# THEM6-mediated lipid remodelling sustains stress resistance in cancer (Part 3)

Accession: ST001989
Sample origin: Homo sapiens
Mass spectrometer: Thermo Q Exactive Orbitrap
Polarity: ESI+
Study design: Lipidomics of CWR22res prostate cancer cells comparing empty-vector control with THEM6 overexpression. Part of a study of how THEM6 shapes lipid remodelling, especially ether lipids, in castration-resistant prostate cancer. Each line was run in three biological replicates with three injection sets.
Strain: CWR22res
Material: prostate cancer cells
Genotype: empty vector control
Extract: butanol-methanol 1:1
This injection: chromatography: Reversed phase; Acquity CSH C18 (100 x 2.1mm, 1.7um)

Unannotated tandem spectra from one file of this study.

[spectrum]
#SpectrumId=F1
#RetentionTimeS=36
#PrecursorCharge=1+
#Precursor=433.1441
| ProductMz | intensity |
| :--- | :--- |
| 90.976 | 71 |
| 104.107 | 189 |
| 158.964 | 91 |
| 160.034 | 52 |
| 160.968 | 50 |
| 176.040 | 63 |
| 191.040 | 49 |
| 198.974 | 75 |
| 221.018 | 170 |
| 226.951 | 178 |
| 228.954 | 117 |
| 280.091 | 999 |
| 375.038 | 275 |
| 433.141 | 85 |

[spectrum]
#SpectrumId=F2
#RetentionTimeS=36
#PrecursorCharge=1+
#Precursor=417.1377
| ProductMz | intensity |
| :--- | :--- |
| 96.922 | 166 |
| 104.107 | 124 |
| 161.106 | 36 |
| 198.975 | 151 |
| 214.006 | 39 |
| 221.018 | 133 |
| 222.868 | 60 |
| 232.895 | 56 |
| 280.091 | 999 |
| 281.015 | 45 |
| 281.095 | 153 |
| 302.073 | 41 |
| 392.989 | 31 |
| 401.665 | 31 |

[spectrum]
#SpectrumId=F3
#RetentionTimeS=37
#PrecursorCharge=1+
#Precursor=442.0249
| ProductMz | intensity |
| :--- | :--- |
| 120.003 | 33 |
| 169.985 | 98 |
| 237.972 | 54 |
| 305.958 | 39 |
| 374.036 | 999 |

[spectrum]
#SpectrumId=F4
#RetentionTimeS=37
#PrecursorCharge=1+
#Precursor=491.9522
| ProductMz | intensity |
| :--- | :--- |
| 115.957 | 140 |
| 134.063 | 148 |
| 135.977 | 243 |
| 151.951 | 250 |
| 160.034 | 332 |
| 177.024 | 195 |
| 226.949 | 258 |
| 234.212 | 201 |
| 287.937 | 601 |
| 297.966 | 225 |
| 374.037 | 999 |
| 425.805 | 175 |
| 462.465 | 173 |

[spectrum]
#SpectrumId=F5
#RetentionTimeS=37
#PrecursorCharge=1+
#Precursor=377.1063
| ProductMz | intensity |
| :--- | :--- |
| 55.046 | 222 |
| 64.939 | 258 |
| 112.895 | 999 |
| 114.893 | 801 |
| 196.878 | 316 |
| 219.082 | 390 |
| 229.979 | 611 |
| 262.842 | 468 |
| 280.091 | 723 |

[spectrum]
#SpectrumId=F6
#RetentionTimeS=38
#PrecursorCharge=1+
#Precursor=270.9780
| ProductMz | intensity |
| :--- | :--- |
| 135.002 | 999 |
| 164.930 | 37 |
| 180.903 | 48 |
| 203.052 | 36 |
| 225.034 | 51 |

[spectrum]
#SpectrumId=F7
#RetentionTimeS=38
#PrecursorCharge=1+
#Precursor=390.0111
| ProductMz | intensity |
| :--- | :--- |
| 176.875 | 22 |
| 185.959 | 67 |
| 210.050 | 23 |
| 390.010 | 999 |

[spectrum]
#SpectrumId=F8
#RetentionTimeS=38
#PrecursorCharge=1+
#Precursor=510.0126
| ProductMz | intensity |
| :--- | :--- |
| 80.950 | 124 |
| 218.058 | 160 |
| 374.036 | 999 |
| 390.008 | 253 |

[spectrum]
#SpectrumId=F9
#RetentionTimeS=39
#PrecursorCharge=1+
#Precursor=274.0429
| ProductMz | intensity |
| :--- | :--- |
| 86.096 | 30 |
| 96.922 | 33 |
| 146.981 | 40 |
| 160.034 | 42 |
| 164.930 | 72 |
| 168.963 | 617 |
| 206.055 | 193 |
| 228.036 | 999 |

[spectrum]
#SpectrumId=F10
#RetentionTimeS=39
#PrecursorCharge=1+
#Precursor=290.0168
| ProductMz | intensity |
| :--- | :--- |
| 86.096 | 39 |
| 142.948 | 71 |
| 162.955 | 34 |
| 169.985 | 30 |
| 176.008 | 65 |
| 176.041 | 44 |
| 184.937 | 641 |
| 192.024 | 142 |
| 222.028 | 325 |
| 229.980 | 32 |
| 244.010 | 999 |

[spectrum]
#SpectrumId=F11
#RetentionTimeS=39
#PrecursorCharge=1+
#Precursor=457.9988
| ProductMz | intensity |
| :--- | :--- |
| 57.078 | 176 |
| 57.955 | 156 |
| 105.112 | 258 |
| 107.891 | 199 |
| 125.043 | 218 |
| 129.163 | 185 |
| 265.018 | 233 |
| 374.034 | 712 |
| 390.010 | 999 |

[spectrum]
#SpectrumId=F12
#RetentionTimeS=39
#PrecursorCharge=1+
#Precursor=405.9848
| ProductMz | intensity |
| :--- | :--- |
| 134.019 | 270 |
| 146.857 | 150 |
| 295.154 | 175 |
| 405.983 | 999 |

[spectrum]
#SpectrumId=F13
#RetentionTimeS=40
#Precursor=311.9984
| ProductMz | intensity |
| :--- | :--- |
| 164.930 | 155 |
| 184.937 | 513 |
| 228.037 | 177 |
| 244.010 | 999 |
| 286.331 | 73 |
| 311.997 | 129 |

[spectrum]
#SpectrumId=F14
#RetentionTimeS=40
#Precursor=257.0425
| ProductMz | intensity |
| :--- | :--- |
| 74.080 | 64 |
| 81.117 | 69 |
| 158.921 | 999 |
| 240.195 | 125 |

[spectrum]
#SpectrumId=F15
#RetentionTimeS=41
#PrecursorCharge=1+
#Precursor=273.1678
| ProductMz | intensity |
| :--- | :--- |
| 52.910 | 34 |
| 68.982 | 35 |
| 117.115 | 36 |
| 147.827 | 36 |
| 174.895 | 99 |
| 241.876 | 37 |
| 273.166 | 999 |

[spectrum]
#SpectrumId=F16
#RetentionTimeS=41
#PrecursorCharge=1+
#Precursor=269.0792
| ProductMz | intensity |
| :--- | :--- |
| 53.980 | 757 |
| 82.988 | 775 |
| 99.099 | 810 |
| 154.877 | 999 |
| 164.929 | 978 |

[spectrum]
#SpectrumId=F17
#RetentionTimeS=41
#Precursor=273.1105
| ProductMz | intensity |
| :--- | :--- |
| 51.063 | 166 |
| 67.994 | 191 |
| 92.058 | 211 |
| 174.896 | 999 |
| 202.020 | 206 |
| 228.197 | 329 |
| 273.109 | 723 |

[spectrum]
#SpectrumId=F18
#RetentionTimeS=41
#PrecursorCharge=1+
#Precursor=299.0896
| ProductMz | intensity |
| :--- | :--- |
| 51.972 | 275 |
| 76.940 | 282 |
| 184.073 | 372 |
| 193.785 | 418 |
| 299.088 | 999 |

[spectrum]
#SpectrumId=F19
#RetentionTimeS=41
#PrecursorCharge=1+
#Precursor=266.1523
| ProductMz | intensity |
| :--- | :--- |
| 115.075 | 257 |
| 122.071 | 182 |
| 123.074 | 179 |
| 177.119 | 156 |
| 206.055 | 717 |
| 266.148 | 999 |

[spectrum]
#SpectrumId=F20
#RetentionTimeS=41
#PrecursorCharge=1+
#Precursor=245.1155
| ProductMz | intensity |
| :--- | :--- |
| 63.023 | 100 |
| 119.909 | 123 |
| 121.087 | 109 |
| 132.077 | 382 |
| 156.009 | 545 |
| 172.216 | 133 |
| 227.084 | 320 |
| 227.183 | 495 |
| 228.195 | 196 |
| 245.114 | 999 |

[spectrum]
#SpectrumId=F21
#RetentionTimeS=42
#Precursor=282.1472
| ProductMz | intensity |
| :--- | :--- |
| 52.081 | 66 |
| 93.078 | 85 |
| 102.908 | 80 |
| 111.898 | 80 |
| 129.871 | 78 |
| 142.947 | 999 |
| 250.177 | 170 |

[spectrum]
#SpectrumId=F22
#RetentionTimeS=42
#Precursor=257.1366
| ProductMz | intensity |
| :--- | :--- |
| 54.959 | 70 |
| 73.106 | 67 |
| 77.897 | 68 |
| 92.083 | 67 |
| 158.921 | 999 |
| 235.757 | 92 |
| 257.135 | 543 |

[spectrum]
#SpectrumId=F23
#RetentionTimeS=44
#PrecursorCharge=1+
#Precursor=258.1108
| ProductMz | intensity |
| :--- | :--- |
| 104.107 | 999 |
| 124.999 | 44 |
| 258.109 | 767 |

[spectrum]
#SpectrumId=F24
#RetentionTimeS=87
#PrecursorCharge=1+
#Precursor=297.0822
| ProductMz | intensity |
| :--- | :--- |
| 76.947 | 999 |
| 86.958 | 863 |
| 158.879 | 940 |
| 165.122 | 981 |
| 177.927 | 889 |

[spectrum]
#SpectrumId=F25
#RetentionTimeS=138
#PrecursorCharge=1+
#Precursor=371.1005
| ProductMz | intensity |
| :--- | :--- |
| 61.258 | 462 |
| 62.545 | 414 |
| 66.764 | 467 |
| 73.047 | 492 |
| 78.143 | 382 |
| 79.845 | 393 |
| 138.316 | 441 |
| 182.922 | 442 |
| 192.289 | 518 |
| 355.069 | 999 |

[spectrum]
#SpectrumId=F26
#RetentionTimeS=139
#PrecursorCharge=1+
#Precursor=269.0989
| ProductMz | intensity |
| :--- | :--- |
| 161.210 | 41 |
| 202.922 | 51 |
| 236.275 | 54 |
| 269.098 | 999 |

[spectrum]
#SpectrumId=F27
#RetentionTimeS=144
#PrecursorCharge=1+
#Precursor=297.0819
| ProductMz | intensity |
| :--- | :--- |
| 85.103 | 830 |
| 85.239 | 753 |
| 93.518 | 825 |
| 95.014 | 747 |
| 102.778 | 969 |
| 219.408 | 874 |
| 250.052 | 999 |

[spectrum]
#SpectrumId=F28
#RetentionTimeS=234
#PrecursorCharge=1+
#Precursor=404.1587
| ProductMz | intensity |
| :--- | :--- |
| 54.904 | 49 |
| 64.903 | 58 |
| 86.038 | 47 |
| 122.020 | 52 |
| 151.886 | 56 |
| 223.063 | 999 |
| 281.049 | 125 |
| 297.082 | 461 |
| 299.061 | 653 |
| 382.223 | 59 |

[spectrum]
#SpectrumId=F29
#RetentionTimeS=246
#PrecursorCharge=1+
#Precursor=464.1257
| ProductMz | intensity |
| :--- | :--- |
| 223.064 | 164 |
| 279.826 | 71 |
| 359.028 | 273 |
| 374.152 | 60 |
| 429.087 | 999 |

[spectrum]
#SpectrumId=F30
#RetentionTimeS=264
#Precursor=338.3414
| ProductMz | intensity |
| :--- | :--- |
| 97.101 | 71 |
| 102.941 | 68 |
| 142.948 | 999 |
| 159.100 | 74 |
| 207.162 | 88 |
| 303.302 | 98 |
| 338.340 | 322 |

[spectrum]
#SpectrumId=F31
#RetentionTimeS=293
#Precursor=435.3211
| ProductMz | intensity |
| :--- | :--- |
| 148.912 | 759 |
| 150.981 | 699 |
| 237.141 | 999 |
| 384.379 | 879 |

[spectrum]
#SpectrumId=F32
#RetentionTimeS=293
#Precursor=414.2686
| ProductMz | intensity |
| :--- | :--- |
| 67.063 | 55 |
| 120.966 | 999 |
| 178.130 | 78 |
| 215.822 | 60 |
| 218.944 | 191 |
| 356.130 | 73 |
| 414.270 | 304 |

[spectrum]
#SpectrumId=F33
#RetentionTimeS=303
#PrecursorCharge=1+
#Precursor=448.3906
| ProductMz | intensity |
| :--- | :--- |
| 92.888 | 31 |
| 164.083 | 47 |
| 165.090 | 155 |
| 430.379 | 999 |

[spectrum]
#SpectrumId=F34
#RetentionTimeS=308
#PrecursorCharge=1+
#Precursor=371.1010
| ProductMz | intensity |
| :--- | :--- |
| 73.047 | 501 |
| 97.926 | 505 |
| 138.909 | 565 |
| 181.168 | 609 |
| 219.088 | 587 |
| 355.069 | 999 |
| 360.170 | 651 |

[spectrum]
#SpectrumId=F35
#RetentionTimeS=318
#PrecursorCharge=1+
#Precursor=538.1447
| ProductMz | intensity |
| :--- | :--- |
| 59.987 | 42 |
| 150.807 | 40 |
| 223.063 | 999 |
| 223.084 | 62 |
| 225.043 | 56 |
| 281.051 | 109 |
| 297.082 | 95 |
| 299.061 | 775 |
| 327.761 | 45 |
| 503.102 | 102 |

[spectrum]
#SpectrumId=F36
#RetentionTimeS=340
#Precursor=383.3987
| ProductMz | intensity |
| :--- | :--- |
| 55.160 | 620 |
| 65.611 | 715 |
| 68.205 | 854 |
| 73.135 | 660 |
| 91.295 | 999 |
| 94.873 | 659 |
| 97.958 | 747 |
| 99.382 | 744 |
| 158.466 | 760 |
| 183.496 | 829 |
| 206.494 | 962 |
| 297.761 | 835 |
| 343.603 | 852 |

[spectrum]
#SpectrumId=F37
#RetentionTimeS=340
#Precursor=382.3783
| ProductMz | intensity |
| :--- | :--- |
| 51.902 | 690 |
| 55.915 | 830 |
| 110.882 | 846 |
| 306.902 | 999 |
| 349.024 | 916 |

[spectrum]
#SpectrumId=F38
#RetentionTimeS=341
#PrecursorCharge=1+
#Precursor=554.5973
| ProductMz | intensity |
| :--- | :--- |
| 268.299 | 999 |
| 287.304 | 151 |
| 322.395 | 130 |
| 442.908 | 138 |
| 554.599 | 201 |

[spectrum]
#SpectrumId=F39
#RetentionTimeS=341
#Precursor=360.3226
| ProductMz | intensity |
| :--- | :--- |
| 60.989 | 156 |
| 164.929 | 386 |
| 187.135 | 167 |
| 188.956 | 209 |
| 191.790 | 177 |
| 330.742 | 215 |
| 360.320 | 999 |

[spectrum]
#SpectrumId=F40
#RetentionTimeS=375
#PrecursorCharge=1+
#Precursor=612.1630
| ProductMz | intensity |
| :--- | :--- |
| 54.995 | 125 |
| 65.964 | 121 |
| 73.042 | 138 |
| 91.057 | 293 |
| 149.045 | 185 |
| 167.056 | 267 |
| 223.064 | 434 |
| 233.158 | 161 |
| 297.081 | 401 |
| 299.060 | 999 |
| 355.069 | 988 |
| 483.115 | 176 |
| 577.518 | 212 |

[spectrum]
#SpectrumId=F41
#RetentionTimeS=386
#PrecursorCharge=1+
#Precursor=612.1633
| ProductMz | intensity |
| :--- | :--- |
| 53.043 | 277 |
| 63.924 | 281 |
| 223.064 | 933 |
| 297.081 | 493 |
| 299.060 | 883 |
| 349.798 | 388 |
| 355.069 | 999 |
| 417.669 | 449 |

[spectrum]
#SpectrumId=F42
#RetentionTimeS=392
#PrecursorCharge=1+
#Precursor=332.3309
| ProductMz | intensity |
| :--- | :--- |
| 59.999 | 70 |
| 149.059 | 352 |
| 203.126 | 125 |
| 259.189 | 164 |
| 332.329 | 999 |

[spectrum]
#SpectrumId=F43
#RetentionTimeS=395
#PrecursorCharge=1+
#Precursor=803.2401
| ProductMz | intensity |
| :--- | :--- |
| 74.996 | 714 |
| 158.904 | 742 |
| 165.997 | 738 |
| 171.001 | 946 |
| 248.285 | 961 |
| 525.677 | 999 |

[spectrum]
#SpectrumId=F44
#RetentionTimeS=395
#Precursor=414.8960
| ProductMz | intensity |
| :--- | :--- |
| 79.067 | 37 |
| 97.029 | 35 |
| 120.966 | 999 |
| 161.096 | 41 |
| 195.038 | 40 |
| 218.942 | 202 |

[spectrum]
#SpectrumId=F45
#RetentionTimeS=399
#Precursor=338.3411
| ProductMz | intensity |
| :--- | :--- |
| 68.940 | 38 |
| 76.922 | 43 |
| 142.948 | 999 |
| 338.340 | 168 |

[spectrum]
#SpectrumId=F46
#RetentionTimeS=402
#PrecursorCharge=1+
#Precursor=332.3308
| ProductMz | intensity |
| :--- | :--- |
| 149.060 | 288 |
| 161.040 | 59 |
| 227.827 | 78 |
| 259.189 | 130 |
| 276.061 | 83 |
| 300.719 | 82 |
| 332.329 | 999 |

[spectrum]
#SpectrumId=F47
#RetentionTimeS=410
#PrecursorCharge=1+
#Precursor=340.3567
| ProductMz | intensity |
| :--- | :--- |
| 75.089 | 310 |
| 154.847 | 362 |
| 321.344 | 380 |
| 340.356 | 999 |

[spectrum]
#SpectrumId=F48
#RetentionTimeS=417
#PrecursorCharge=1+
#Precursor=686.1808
| ProductMz | intensity |
| :--- | :--- |
| 96.949 | 201 |
| 104.873 | 194 |
| 137.833 | 217 |
| 145.881 | 215 |
| 239.095 | 709 |
| 475.001 | 999 |
| 540.839 | 268 |
| 563.065 | 442 |
| 570.972 | 272 |

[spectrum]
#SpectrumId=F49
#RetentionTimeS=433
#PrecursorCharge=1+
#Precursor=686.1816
| ProductMz | intensity |
| :--- | :--- |
| 128.167 | 161 |
| 136.151 | 135 |
| 223.063 | 243 |
| 261.267 | 132 |
| 264.207 | 146 |
| 297.082 | 159 |
| 299.061 | 292 |
| 311.012 | 167 |
| 355.069 | 999 |
| 371.099 | 230 |
| 429.088 | 179 |
| 510.671 | 155 |
| 543.324 | 147 |
| 616.708 | 151 |

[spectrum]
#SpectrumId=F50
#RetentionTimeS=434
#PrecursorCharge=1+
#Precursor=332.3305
| ProductMz | intensity |
| :--- | :--- |
| 56.947 | 50 |
| 61.041 | 43 |
| 64.018 | 40 |
| 71.891 | 40 |
| 149.059 | 364 |
| 203.128 | 58 |
| 208.157 | 60 |
| 327.281 | 63 |
| 332.330 | 999 |

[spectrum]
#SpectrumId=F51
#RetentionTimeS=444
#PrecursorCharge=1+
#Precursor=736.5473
| ProductMz | intensity |
| :--- | :--- |
| 57.112 | 66 |
| 67.332 | 73 |
| 68.403 | 64 |
| 121.209 | 74 |
| 141.488 | 77 |
| 184.073 | 999 |
| 247.538 | 86 |
| 499.502 | 100 |

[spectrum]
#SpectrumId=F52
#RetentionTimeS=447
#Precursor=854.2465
| ProductMz | intensity |
| :--- | :--- |
| 73.047 | 228 |
| 223.063 | 284 |
| 225.060 | 187 |
| 355.069 | 484 |
| 356.068 | 737 |
| 357.065 | 999 |
| 358.067 | 331 |
| 361.024 | 434 |
| 362.023 | 189 |
| 373.099 | 251 |
| 433.083 | 202 |
| 577.505 | 242 |
| 577.602 | 181 |
| 835.008 | 191 |

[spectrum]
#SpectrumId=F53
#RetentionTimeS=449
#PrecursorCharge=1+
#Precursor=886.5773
| ProductMz | intensity |
| :--- | :--- |
| 68.481 | 150 |
| 71.556 | 159 |
| 85.101 | 268 |
| 87.507 | 191 |
| 91.294 | 435 |
| 232.654 | 197 |
| 609.523 | 999 |

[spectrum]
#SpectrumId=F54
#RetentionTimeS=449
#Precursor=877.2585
| ProductMz | intensity |
| :--- | :--- |
| 204.173 | 890 |
| 240.285 | 880 |
| 348.198 | 797 |
| 753.728 | 999 |

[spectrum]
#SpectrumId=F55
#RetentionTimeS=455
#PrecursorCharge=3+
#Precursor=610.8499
| ProductMz | intensity |
| :--- | :--- |
| 134.083 | 91 |
| 154.965 | 101 |
| 157.912 | 91 |
| 169.520 | 97 |
| 174.872 | 131 |
| 218.942 | 999 |
| 236.384 | 154 |
| 358.509 | 157 |
| 626.367 | 191 |
| 645.836 | 166 |
| 748.790 | 154 |

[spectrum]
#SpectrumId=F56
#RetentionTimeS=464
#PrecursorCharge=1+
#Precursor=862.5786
| ProductMz | intensity |
| :--- | :--- |
| 71.085 | 268 |
| 330.877 | 225 |
| 333.705 | 235 |
| 359.954 | 217 |
| 406.461 | 238 |
| 447.265 | 215 |
| 558.707 | 294 |
| 585.519 | 999 |

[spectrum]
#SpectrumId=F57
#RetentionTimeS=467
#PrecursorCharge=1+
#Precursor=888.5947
| ProductMz | intensity |
| :--- | :--- |
| 85.101 | 149 |
| 196.813 | 109 |
| 213.925 | 144 |
| 245.176 | 113 |
| 253.154 | 124 |
| 317.081 | 152 |
| 361.377 | 135 |
| 496.305 | 133 |
| 611.539 | 999 |
| 660.298 | 168 |

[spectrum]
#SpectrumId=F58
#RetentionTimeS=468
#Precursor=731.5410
| ProductMz | intensity |
| :--- | :--- |
| 54.953 | 44 |
| 184.073 | 999 |
| 185.076 | 169 |
| 249.809 | 82 |
| 369.156 | 66 |
| 472.957 | 64 |
| 654.266 | 63 |

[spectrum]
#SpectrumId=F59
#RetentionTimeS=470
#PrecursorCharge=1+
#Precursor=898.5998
| ProductMz | intensity |
| :--- | :--- |
| 381.298 | 999 |
| 457.246 | 134 |
| 621.537 | 206 |
| 651.904 | 155 |

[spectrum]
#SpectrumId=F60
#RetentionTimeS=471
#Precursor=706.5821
| ProductMz | intensity |
| :--- | :--- |
| 184.073 | 999 |
| 185.076 | 189 |
| 186.077 | 148 |

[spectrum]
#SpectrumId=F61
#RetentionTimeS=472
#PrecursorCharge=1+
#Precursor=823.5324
| ProductMz | intensity |
| :--- | :--- |
| 138.923 | 171 |
| 196.108 | 164 |
| 229.284 | 176 |
| 232.263 | 191 |
| 418.929 | 204 |
| 542.484 | 248 |
| 584.014 | 171 |
| 666.479 | 632 |
| 725.546 | 999 |

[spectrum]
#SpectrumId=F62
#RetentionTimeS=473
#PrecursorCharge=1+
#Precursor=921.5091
| ProductMz | intensity |
| :--- | :--- |
| 65.084 | 106 |
| 138.150 | 130 |
| 153.086 | 147 |
| 155.202 | 122 |
| 268.210 | 145 |
| 354.798 | 139 |
| 515.411 | 161 |
| 666.478 | 310 |
| 725.549 | 999 |

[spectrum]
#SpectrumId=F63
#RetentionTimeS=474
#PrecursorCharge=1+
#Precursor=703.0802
| ProductMz | intensity |
| :--- | :--- |
| 184.073 | 999 |

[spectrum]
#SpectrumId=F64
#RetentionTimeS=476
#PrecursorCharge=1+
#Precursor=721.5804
| ProductMz | intensity |
| :--- | :--- |
| 151.964 | 52 |
| 184.073 | 999 |
| 279.054 | 55 |
| 424.443 | 59 |

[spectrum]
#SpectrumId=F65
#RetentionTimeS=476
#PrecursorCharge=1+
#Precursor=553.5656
| ProductMz | intensity |
| :--- | :--- |
| 106.014 | 59 |
| 350.053 | 64 |
| 535.550 | 79 |
| 553.566 | 999 |

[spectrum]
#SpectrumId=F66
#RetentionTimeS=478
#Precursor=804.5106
| ProductMz | intensity |
| :--- | :--- |
| 161.070 | 53 |
| 184.073 | 999 |
| 199.087 | 46 |
| 226.909 | 49 |
| 452.085 | 55 |
| 653.058 | 61 |
| 706.528 | 215 |

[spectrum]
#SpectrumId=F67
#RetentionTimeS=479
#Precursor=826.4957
| ProductMz | intensity |
| :--- | :--- |
| 146.981 | 249 |
| 504.419 | 195 |
| 545.447 | 201 |
| 669.439 | 461 |
| 728.517 | 999 |

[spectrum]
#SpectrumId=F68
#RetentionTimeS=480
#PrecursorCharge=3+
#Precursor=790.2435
| ProductMz | intensity |
| :--- | :--- |
| 184.073 | 999 |
| 237.079 | 556 |
| 297.086 | 146 |
| 299.061 | 531 |
| 349.073 | 126 |
| 355.069 | 914 |
| 359.027 | 219 |
| 371.101 | 530 |
| 415.037 | 203 |
| 429.090 | 455 |
| 445.116 | 206 |
| 503.106 | 151 |
| 702.292 | 159 |
| 921.969 | 184 |

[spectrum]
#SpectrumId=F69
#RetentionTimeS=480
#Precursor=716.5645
| ProductMz | intensity |
| :--- | :--- |
| 62.906 | 112 |
| 96.858 | 111 |
| 138.042 | 126 |
| 184.072 | 999 |
| 264.267 | 680 |
| 468.041 | 149 |
| 506.491 | 196 |
| 518.492 | 473 |
| 536.503 | 375 |
| 674.562 | 171 |
| 698.551 | 256 |

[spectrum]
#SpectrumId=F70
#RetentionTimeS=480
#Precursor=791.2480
| ProductMz | intensity |
| :--- | :--- |
| 62.083 | 200 |
| 184.073 | 999 |
| 237.079 | 688 |
| 238.078 | 290 |
| 299.062 | 550 |
| 300.062 | 236 |
| 355.068 | 754 |
| 356.068 | 928 |
| 359.026 | 407 |
| 371.100 | 484 |
| 372.099 | 339 |
| 430.089 | 397 |
| 433.037 | 207 |
| 612.894 | 198 |

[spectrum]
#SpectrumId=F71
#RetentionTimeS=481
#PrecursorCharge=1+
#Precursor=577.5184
| ProductMz | intensity |
| :--- | :--- |
| 63.941 | 195 |
| 124.002 | 214 |
| 309.336 | 245 |
| 559.728 | 292 |
| 577.518 | 999 |

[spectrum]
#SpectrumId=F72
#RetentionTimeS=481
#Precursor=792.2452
| ProductMz | intensity |
| :--- | :--- |
| 184.074 | 316 |
| 237.079 | 402 |
| 281.054 | 142 |
| 299.061 | 240 |
| 317.850 | 125 |
| 328.737 | 123 |
| 339.288 | 999 |
| 355.068 | 424 |
| 356.066 | 220 |
| 357.067 | 269 |
| 359.027 | 158 |
| 401.971 | 130 |
| 429.091 | 150 |
| 431.083 | 196 |

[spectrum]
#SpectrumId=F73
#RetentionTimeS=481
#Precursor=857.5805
| ProductMz | intensity |
| :--- | :--- |
| 60.932 | 115 |
| 75.991 | 126 |
| 207.013 | 174 |
| 214.776 | 126 |
| 216.154 | 159 |
| 218.891 | 150 |
| 340.192 | 156 |
| 569.251 | 174 |
| 578.522 | 834 |
| 579.519 | 491 |
| 580.528 | 999 |

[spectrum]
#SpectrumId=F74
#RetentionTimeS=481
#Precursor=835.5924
| ProductMz | intensity |
| :--- | :--- |
| 142.993 | 80 |
| 184.073 | 999 |
| 185.076 | 189 |
| 186.078 | 183 |
| 387.218 | 93 |
| 441.326 | 88 |
| 835.589 | 118 |

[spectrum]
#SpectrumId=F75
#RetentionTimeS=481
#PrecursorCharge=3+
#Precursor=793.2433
| ProductMz | intensity |
| :--- | :--- |
| 237.078 | 607 |
| 300.062 | 492 |
| 339.289 | 775 |
| 340.293 | 813 |
| 356.069 | 695 |
| 357.069 | 999 |
| 362.025 | 469 |
| 373.100 | 432 |
| 431.090 | 521 |
| 510.181 | 486 |
| 906.367 | 436 |
| 1216.183 | 448 |
| 1553.712 | 468 |
| 1761.953 | 576 |

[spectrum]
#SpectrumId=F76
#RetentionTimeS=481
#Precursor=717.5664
| ProductMz | intensity |
| :--- | :--- |
| 126.024 | 148 |
| 184.073 | 999 |
| 264.268 | 519 |
| 265.271 | 486 |
| 383.167 | 144 |
| 470.072 | 155 |
| 519.495 | 677 |
| 537.503 | 403 |
| 699.550 | 219 |

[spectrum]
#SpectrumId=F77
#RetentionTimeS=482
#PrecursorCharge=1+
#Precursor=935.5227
| ProductMz | intensity |
| :--- | :--- |
| 77.087 | 126 |
| 224.921 | 194 |
| 304.713 | 165 |
| 364.367 | 152 |
| 544.027 | 176 |
| 577.518 | 999 |
| 828.726 | 160 |
| 847.493 | 171 |

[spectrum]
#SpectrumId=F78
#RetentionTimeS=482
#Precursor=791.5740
| ProductMz | intensity |
| :--- | :--- |
| 184.073 | 999 |
| 185.078 | 171 |
| 237.078 | 280 |
| 238.080 | 139 |
| 299.060 | 330 |
| 300.061 | 139 |
| 355.069 | 565 |
| 356.069 | 376 |
| 360.027 | 183 |
| 371.099 | 167 |
| 372.098 | 152 |
| 430.086 | 206 |
| 788.746 | 128 |
| 791.564 | 126 |

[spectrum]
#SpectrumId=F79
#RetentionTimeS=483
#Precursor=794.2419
| ProductMz | intensity |
| :--- | :--- |
| 81.061 | 51 |
| 128.907 | 58 |
| 184.072 | 999 |
| 357.067 | 101 |
| 401.457 | 72 |
| 746.225 | 83 |

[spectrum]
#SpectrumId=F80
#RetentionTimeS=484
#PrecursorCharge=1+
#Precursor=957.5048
| ProductMz | intensity |
| :--- | :--- |
| 283.017 | 999 |
| 644.072 | 303 |
| 771.953 | 298 |
| 859.524 | 541 |

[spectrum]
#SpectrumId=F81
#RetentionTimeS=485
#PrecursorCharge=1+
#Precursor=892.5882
| ProductMz | intensity |
| :--- | :--- |
| 67.095 | 107 |
| 90.887 | 133 |
| 290.357 | 145 |
| 615.532 | 999 |

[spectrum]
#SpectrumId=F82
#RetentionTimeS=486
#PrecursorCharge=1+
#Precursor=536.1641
| ProductMz | intensity |
| :--- | :--- |
| 149.045 | 137 |
| 167.055 | 183 |
| 168.867 | 59 |
| 223.063 | 118 |
| 239.094 | 74 |
| 267.820 | 61 |
| 281.048 | 117 |
| 299.060 | 999 |
| 327.952 | 63 |
| 344.980 | 75 |
| 358.787 | 63 |
| 359.028 | 150 |
| 415.033 | 378 |
| 503.105 | 205 |

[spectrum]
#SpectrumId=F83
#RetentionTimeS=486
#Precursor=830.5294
| ProductMz | intensity |
| :--- | :--- |
| 57.923 | 39 |
| 184.073 | 999 |
| 345.746 | 48 |
| 381.412 | 54 |
| 724.688 | 54 |
| 732.551 | 266 |
| 749.474 | 63 |
| 794.629 | 70 |

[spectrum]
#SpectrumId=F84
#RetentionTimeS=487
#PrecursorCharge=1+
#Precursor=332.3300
| ProductMz | intensity |
| :--- | :--- |
| 64.007 | 50 |
| 149.059 | 229 |
| 200.954 | 60 |
| 203.127 | 67 |
| 295.932 | 56 |
| 329.035 | 63 |
| 332.330 | 999 |

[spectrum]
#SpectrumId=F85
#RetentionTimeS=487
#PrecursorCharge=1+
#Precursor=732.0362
| ProductMz | intensity |
| :--- | :--- |
| 184.073 | 999 |

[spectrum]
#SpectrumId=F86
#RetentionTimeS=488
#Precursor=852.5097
| ProductMz | intensity |
| :--- | :--- |
| 118.876 | 185 |
| 146.981 | 266 |
| 160.210 | 185 |
| 173.024 | 187 |
| 189.831 | 200 |
| 225.914 | 222 |
| 267.717 | 221 |
| 405.679 | 194 |
| 571.472 | 388 |
| 588.228 | 281 |
| 591.129 | 218 |
| 618.657 | 229 |
| 695.460 | 743 |
| 754.534 | 999 |

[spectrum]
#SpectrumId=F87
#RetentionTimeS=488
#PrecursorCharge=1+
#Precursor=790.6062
| ProductMz | intensity |
| :--- | :--- |
| 141.117 | 57 |
| 174.850 | 72 |
| 184.073 | 999 |
| 353.735 | 65 |
| 405.949 | 66 |
| 732.546 | 175 |
| 770.285 | 66 |

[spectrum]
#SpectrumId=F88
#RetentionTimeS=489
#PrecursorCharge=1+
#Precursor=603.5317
| ProductMz | intensity |
| :--- | :--- |
| 88.081 | 327 |
| 131.006 | 481 |
| 440.447 | 449 |
| 603.536 | 999 |

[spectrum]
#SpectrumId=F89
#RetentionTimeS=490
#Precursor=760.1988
| ProductMz | intensity |
| :--- | :--- |
| 184.073 | 999 |
| 185.076 | 231 |
| 186.077 | 91 |
| 223.063 | 53 |
| 299.060 | 42 |
| 355.068 | 125 |
| 371.100 | 63 |

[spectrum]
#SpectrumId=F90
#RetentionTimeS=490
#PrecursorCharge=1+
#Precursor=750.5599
| ProductMz | intensity |
| :--- | :--- |
| 184.073 | 999 |
| 368.951 | 83 |
| 376.336 | 84 |
| 431.496 | 93 |
| 449.478 | 90 |
| 750.558 | 147 |

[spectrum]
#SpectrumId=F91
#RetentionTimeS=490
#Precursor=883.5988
| ProductMz | intensity |
| :--- | :--- |
| 97.053 | 177 |
| 164.884 | 197 |
| 220.106 | 173 |
| 230.778 | 165 |
| 385.988 | 227 |
| 591.821 | 214 |
| 604.534 | 516 |
| 605.539 | 485 |
| 606.540 | 999 |
